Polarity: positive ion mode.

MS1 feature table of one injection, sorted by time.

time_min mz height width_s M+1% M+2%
9.12 102.091 2.2e1 11 - -
9.12 114.972 1.0e1 5 - -
9.12 112.971 9.1e0 4 - -
9.12 258.880 9.1e0 6 - -
9.13 389.184 3.3e1 6 - -
9.13 366.051 1.5e1 4 - -
9.13 119.050 9.1e0 3 - -
9.13 268.132 8.5e0 5 - -
9.14 130.971 4.3e1 5 - -
9.14 369.172 2.5e1 8 - -
9.14 791.366 1.8e1 3 - -
9.14 106.079 9.1e0 3 - -
9.14 145.947 7.8e0 4 - -
9.15 128.954 4.5e1 24 - -
9.15 486.103 3.7e1 7 - -
9.15 488.263 1.9e1 3 - -
9.15 303.887 1.3e1 7 - -
9.15 288.290 8.1e0 6 - -
9.16 419.235 3.3e1 5 - -
9.16 114.976 6.6e0 4 - -
9.17 115.966 2.0e1 3 - -
9.17 241.892 2.2e1 9 - -
9.17 142.967 1.3e1 7 - -
9.17 126.962 5.1e0 5 - -
9.18 171.991 1.2e1 10 - -
9.18 391.285 7.1e0 4 - -
9.18 142.996 5.1e0 3 - -
9.19 169.981 1.7e1 6 - -
9.19 101.074 1.1e1 4 - -
9.20 154.998 4.0e1 8 - -
9.20 111.523 2.3e1 6 - -
9.20 100.014 9.1e0 5 - -
9.21 102.132 6.1e0 3 - -
9.24 130.969 4.2e1 12 - -
9.24 241.889 2.3e1 8 - -
9.24 125.961 5.1e0 3 - -
9.26 201.010 2.8e1 15 - -
9.26 115.969 2.1e1 5 - -
9.26 102.033 8.3e0 3 - -
9.27 112.962 1.5e1 7 - -
9.28 110.524 7.5e0 4 - -
9.28 158.002 1.7e1 7 - -
9.28 100.011 8.1e0 9 - -
9.29 165.988 1.1e1 7 - -
9.30 130.972 4.4e1 11 - -
9.30 139.988 2.3e1 4 - -
9.30 112.520 1.3e1 5 - -
9.31 186.959 3.7e1 5 - -
9.31 159.970 1.8e1 5 - -
9.33 113.019 9.1e0 6 - -
9.34 102.092 1.9e1 9 - -
9.34 139.993 1.9e1 4 - -
9.34 114.965 1.0e1 6 - -
9.35 110.519 6.1e0 6 - -
9.37 130.967 3.3e1 4 - -
9.37 158.009 1.5e1 12 - -
9.37 111.518 1.4e1 10 - -
9.37 102.016 6.5e0 6 - -
9.38 182.986 3.1e1 10 - -
9.39 100.511 2.7e1 13 - -
9.39 101.512 7.1e0 3 - -
9.39 185.989 2.0e1 9 - -
9.39 258.890 1.1e1 5 - -
9.40 171.996 1.1e1 4 - -
9.40 102.033 8.1e0 5 - -
9.41 201.017 3.5e1 6 - -
9.41 111.521 1.4e1 5 - -
9.42 137.990 7.1e0 4 - -
9.42 114.078 5.1e0 4 - -
9.44 110.019 3.8e1 67 - -
9.44 115.966 2.3e1 19 - -
9.44 101.076 7.1e0 4 - -
9.44 102.128 6.1e0 4 - -
9.45 101.011 5.1e0 3 - -
9.45 111.987 1.9e1 9 - -
9.45 139.962 7.1e0 4 - -
9.46 155.002 2.8e1 9 - -
9.47 147.970 9.1e0 6 - -
9.50 112.961 1.6e1 6 - -
9.50 186.961 4.7e1 7 - -
9.50 143.967 1.8e1 5 - -
9.50 185.991 1.7e1 5 - -
9.50 100.012 9.1e0 4 - -
9.51 201.012 3.7e1 14 - -
9.52 111.524 2.1e1 12 - -
9.52 142.972 1.5e1 4 - -
9.54 241.891 2.2e1 21 - -
9.55 159.974 1.6e1 5 - -
9.56 112.517 1.1e1 4 - -
9.56 128.956 4.2e1 16 - -
9.56 139.992 2.4e1 10 - -
9.56 114.969 1.8e1 3 - -
9.58 223.986 9.1e0 3 - -
9.59 142.961 1.2e1 5 - -
9.60 130.968 4.0e1 13 - -
9.60 112.959 2.1e1 7 - -
9.61 117.963 1.4e1 5 - -
9.61 113.018 1.2e1 17 - -
9.61 159.969 1.4e1 4 - -
9.62 182.987 3.3e1 14 - -
9.62 158.000 1.5e1 5 - -
9.62 242.883 7.1e0 3 - -
9.63 115.969 2.3e1 9 - -
9.63 108.964 6.1e0 5 - -
9.64 149.954 6.5e0 4 - -
9.69 112.517 9.1e0 6 - -
9.69 101.512 6.1e0 4 - -
9.72 201.012 2.8e1 3 - -
9.73 115.965 2.5e1 4 - -
9.73 159.971 1.8e1 5 - -
9.74 102.093 1.7e1 8 - -
9.74 114.974 1.0e1 5 - -
9.75 130.971 3.4e1 7 - -
9.75 143.961 2.0e1 10 - -
9.76 155.004 2.7e1 10 - -
9.76 142.969 1.2e1 4 - -
9.76 171.994 1.0e1 5 - -
9.77 182.988 3.1e1 6 - -
9.77 112.965 1.4e1 5 - -
9.77 101.506 5.4e0 3 - -
9.78 130.968 3.8e1 3 - -
9.78 111.985 2.0e1 5 - -
9.78 115.969 1.9e1 3 - -
9.78 112.519 1.5e1 4 - -
9.78 125.968 5.6e0 5 - -
9.79 114.969 1.4e1 8 - -
9.79 112.960 1.0e1 5 - -
9.81 201.013 2.4e1 6 - -
9.81 111.520 2.0e1 21 - -
9.81 258.894 1.1e1 4 - -
9.82 201.008 2.8e1 6 - -
9.82 115.964 2.1e1 3 - -
9.82 158.005 1.9e1 13 - -
9.82 102.015 8.1e0 3 - -
9.82 156.966 6.8e0 4 - -
9.82 101.070 6.1e0 5 - -
9.83 183.084 2.0e1 2 - -
9.83 182.985 2.9e1 7 - -
9.83 130.010 1.0e1 6 - -
9.83 125.972 6.1e0 5 - -
9.84 139.987 3.2e1 3 - -
9.84 126.955 9.1e0 4 - -
9.85 185.992 1.4e1 6 - -
9.85 142.972 9.1e0 3 - -
9.85 110.519 6.1e0 3 - -
9.85 101.004 5.1e0 6 - -
9.87 303.888 1.0e1 5 - -
9.88 241.885 2.2e1 5 - -
9.89 130.969 3.5e1 5 - -
9.89 183.087 3.1e1 3 - -
9.89 154.995 2.9e1 4 - -
9.90 143.964 2.0e1 5 - -
9.90 184.991 1.9e1 7 - -
9.90 102.094 1.7e1 3 - -
9.90 242.894 6.1e0 4 - -
9.91 143.959 2.2e1 3 - -
9.91 138.991 6.1e0 4 - -
9.91 101.506 6.1e0 6 - -
9.93 110.960 5.1e0 5 - -
9.94 113.017 1.1e1 6 - -
9.94 165.986 7.1e0 7 - -
9.95 115.968 2.7e1 10 - -
9.95 142.969 1.5e1 3 - -
9.96 169.983 1.1e1 7 - -
9.97 153.991 1.1e1 6 - -
9.98 154.999 2.8e1 4 - -
9.98 100.013 1.2e1 3 - -
9.99 182.990 2.4e1 3 - -
10.00 102.093 1.8e1 8 - -
10.00 102.030 8.1e0 6 - -
10.01 241.889 2.6e1 5 - -
10.01 114.971 1.1e1 5 - -
10.01 101.506 5.6e0 6 - -
10.02 107.072 6.1e0 6 - -
10.03 128.958 3.5e1 4 - -
10.03 113.017 1.3e1 4 - -
10.05 155.000 2.9e1 6 - -
10.05 143.966 2.9e1 3 - -
10.06 109.022 6.1e0 5 - -
10.07 186.962 3.8e1 3 - -
10.08 130.014 1.1e1 5 - -
10.09 165.993 6.9e0 3 - -
10.10 143.962 2.2e1 4 - -
10.10 101.077 6.1e0 4 - -
10.11 144.991 7.1e0 5 - -
10.11 110.527 5.1e0 3 - -
10.11 159.970 1.6e1 4 - -
10.12 201.013 2.9e1 10 - -
10.12 115.969 2.0e1 5 - -
10.12 145.925 1.1e1 6 - -
10.13 128.955 3.4e1 21 - -
10.13 303.888 1.1e1 5 - -
10.14 101.509 6.1e0 4 - -
10.16 169.985 1.5e1 5 - -
10.16 113.021 1.0e1 2 - -
10.16 110.020 3.4e1 14 - -
10.16 112.963 1.9e1 9 - -
10.16 156.966 6.1e0 4 - -
10.17 147.968 6.1e0 6 - -
10.18 139.992 2.8e1 7 - -
10.19 102.031 9.1e0 3 - -
10.19 114.074 8.1e0 3 - -
10.19 110.522 5.1e0 3 - -
10.21 101.506 8.1e0 4 - -
10.21 158.002 1.5e1 4 - -
10.21 135.121 1.3e1 14 - -
10.22 360.323 1.7e1 5 - -
10.22 125.972 6.1e0 5 - -
10.23 337.236 2.1e1 3 - -
10.24 155.000 3.3e1 13 - -
10.24 182.987 2.7e1 4 - -
10.25 112.519 1.7e1 7 - -
10.26 102.090 2.1e1 3 - -
10.26 171.997 1.3e1 4 - -
10.26 391.310 9.1e0 3 - -
10.26 126.962 7.1e0 5 - -
10.27 186.966 3.0e1 5 - -
10.27 191.187 1.1e1 8 - -
10.27 376.316 1.0e1 7 - -
10.29 186.962 4.1e1 8 - -
10.29 366.655 2.5e1 4 - -
10.29 165.990 1.1e1 5 - -
10.29 149.964 6.4e0 5 - -
10.29 114.079 5.1e0 4 - -
10.30 346.302 4.3e1 8 - -
10.30 705.338 3.9e1 3 62 -
10.30 705.829 2.1e1 5 - -
10.30 779.289 1.3e1 4 - -
10.30 729.286 9.1e0 3 - -
10.31 498.323 3.8e1 3 - -
10.31 569.246 2.3e1 7 - -
10.31 111.987 2.0e1 5 - -
10.31 341.268 1.0e1 3 - -
10.31 130.016 5.1e0 5 - -
10.32 677.386 3.9e1 6 51 -
10.32 571.244 2.3e1 7 - -
10.32 706.354 1.8e1 5 56 -
10.32 368.152 4.1e1 6 40 -
10.32 515.333 2.5e1 5 - -
10.32 705.842 2.1e1 6 - -
10.32 568.237 1.8e1 6 - -
10.32 113.017 1.6e1 8 - -
10.32 112.963 1.0e1 3 - -
10.33 404.343 3.0e1 5 - -
10.33 381.267 2.4e1 3 - -
10.33 406.183 1.5e1 4 - -
10.33 109.026 6.1e0 4 - -
10.34 390.321 3.3e1 8 - -
10.34 115.968 2.0e1 11 - -
10.35 366.154 4.6e1 4 - -
10.35 139.991 2.9e1 8 - -
10.35 112.516 1.6e1 5 - -
10.36 186.967 3.6e1 7 - -
10.36 117.965 1.0e1 15 - -
10.36 405.345 1.0e1 4 - -
10.36 144.987 8.1e0 2 - -
10.37 201.012 2.4e1 6 - -
10.37 832.210 7.1e0 4 - -
10.38 434.351 6.1e0 9 - -
10.38 141.000 1.6e1 5 - -
10.38 185.988 1.3e1 5 - -
10.40 184.989 2.4e1 14 - -
10.40 143.966 2.3e1 10 - -
10.40 158.007 1.9e1 4 - -
10.41 115.965 2.3e1 4 - -
10.41 165.989 1.5e1 3 - -
10.41 171.991 7.1e0 7 - -
10.42 130.969 3.9e1 35 - -
10.42 390.331 3.0e1 2 - -
10.42 101.509 6.1e0 15 - -
10.43 112.960 1.3e1 6 - -
10.43 112.520 1.1e1 3 - -
10.43 111.983 1.6e1 7 - -
10.43 140.952 7.1e0 3 - -
10.43 200.003 6.1e0 5 - -
10.44 113.015 1.3e1 2 - -
10.44 137.997 7.1e0 4 - -
10.45 111.522 2.4e1 45 - -
10.45 185.992 1.7e1 7 - -
10.45 145.953 1.2e1 4 - -
10.46 114.972 9.1e0 6 - -
10.46 124.961 7.1e0 2 - -
10.47 139.990 3.3e1 7 - -
10.48 286.626 1.8e1 4 - -
10.48 545.287 5.1e0 4 - -
10.49 492.275 4.4e1 6 - -
10.49 521.275 3.3e1 5 - -
10.49 617.240 1.3e1 7 - -
10.49 112.966 1.3e1 8 - -
10.49 243.891 1.2e1 7 - -
10.49 114.076 1.0e1 3 - -
10.49 521.741 5.7e0 4 - -
10.49 201.015 2.3e1 8 - -
10.49 240.104 1.4e1 5 - -
10.49 144.984 6.1e0 5 - -
10.49 102.128 5.1e0 6 - -
10.50 184.985 2.4e1 5 - -
10.50 147.964 7.3e0 4 - -
10.50 171.154 5.1e0 5 - -
10.51 182.988 2.5e1 6 - -
10.52 101.071 7.1e0 5 - -
10.52 104.115 5.1e0 3 - -
10.53 182.981 2.4e1 4 - -
10.53 143.961 2.1e1 5 - -
10.54 241.892 2.2e1 2 - -
10.54 101.010 9.1e0 5 - -
10.54 112.524 1.2e1 3 - -
10.54 137.972 6.1e0 4 - -
10.56 184.993 2.2e1 5 - -
10.57 772.299 5.1e0 5 - -
10.58 497.321 2.8e1 4 - -
10.58 140.996 1.4e1 5 - -
10.58 112.519 1.2e1 5 - -
10.59 368.150 2.3e1 3 - -
10.59 159.966 1.9e1 3 - -
10.59 158.009 1.1e1 4 - -
10.59 169.971 7.1e0 5 - -
10.60 261.228 3.8e1 6 - -
10.60 139.992 2.5e1 6 - -
10.60 732.293 2.3e1 5 - -
10.60 659.364 1.4e1 7 - -
10.60 114.079 7.1e0 3 - -
10.61 241.888 3.0e1 9 - -
10.61 570.241 5.1e0 4 - -
10.62 577.280 2.3e1 3 - -
10.62 185.986 1.3e1 2 - -
10.64 468.315 1.9e1 4 - -
10.64 140.960 9.6e0 4 - -
10.64 130.013 9.1e0 4 - -
10.64 171.998 8.2e0 5 - -
10.65 336.265 1.7e1 5 - -
10.65 102.094 1.3e1 9 - -
10.66 112.518 1.4e1 9 - -
10.66 165.993 7.1e0 7 - -
10.66 102.034 5.4e0 7 - -
10.67 130.972 2.8e1 7 - -
10.67 596.300 8.1e0 4 - -
10.67 114.076 7.1e0 5 - -
10.71 140.997 1.6e1 4 - -
10.73 115.969 2.3e1 19 - -
10.73 165.987 8.1e0 4 - -
10.74 185.991 1.2e1 5 - -
10.74 101.011 6.1e0 8 - -
10.75 115.966 2.6e1 14 - -
10.75 113.018 1.7e1 11 - -
10.75 159.971 1.2e1 9 - -
10.76 452.241 1.3e1 3 - -
10.76 114.974 7.1e0 3 - -
10.76 102.093 1.2e1 2 - -
10.77 158.004 1.3e1 5 - -
10.77 124.967 7.3e0 2 - -
10.79 145.962 1.3e1 6 - -
10.79 101.504 6.1e0 5 - -
10.80 186.963 3.2e1 5 - -
10.80 130.970 3.1e1 12 - -
10.81 201.010 2.8e1 5 - -
10.81 242.878 8.2e0 6 - -
10.81 137.966 8.0e0 2 - -
10.81 146.977 5.1e0 4 - -
10.82 112.521 1.3e1 7 - -
10.82 137.985 5.8e0 5 - -
10.82 182.987 3.0e1 7 - -
10.86 186.957 2.9e1 7 - -
10.86 140.996 2.0e1 8 - -
10.86 165.989 9.3e0 4 - -
10.86 101.011 5.1e0 5 - -
10.87 128.955 3.5e1 49 - -
10.87 109.017 5.1e0 5 - -
10.88 117.962 1.4e1 7 - -
10.88 110.521 1.0e1 2 - -
10.90 130.968 2.9e1 14 - -
10.90 142.987 9.8e0 6 - -
10.90 155.991 5.1e0 4 - -
10.91 241.888 2.9e1 13 - -
10.91 100.014 1.2e1 9 - -
10.91 130.011 1.0e1 7 - -
10.91 114.074 7.1e0 8 - -
10.92 185.994 1.3e1 8 - -
10.93 201.013 1.9e1 2 - -
10.93 158.006 1.7e1 3 - -
10.93 139.991 3.2e1 15 - -
10.93 171.151 6.1e0 8 - -
10.94 333.141 1.0e1 7 - -
10.94 127.977 5.1e0 5 - -
10.95 331.144 1.5e1 4 - -
10.95 112.962 1.2e1 7 - -
10.96 187.584 5.1e0 3 - -
10.96 125.962 5.1e0 4 - -
10.97 241.891 2.6e1 4 - -
10.98 184.989 2.3e1 4 - -
10.98 125.969 9.1e0 5 - -
10.98 109.516 5.1e0 5 - -
11.00 110.018 2.7e1 5 - -
11.01 101.069 9.1e0 3 - -
11.01 171.993 7.1e0 3 - -
11.01 282.903 6.1e0 3 - -
11.02 577.287 1.5e1 6 - -
11.02 102.513 5.1e0 4 - -
11.03 141.000 1.5e1 7 - -
11.04 184.994 1.9e1 3 - -
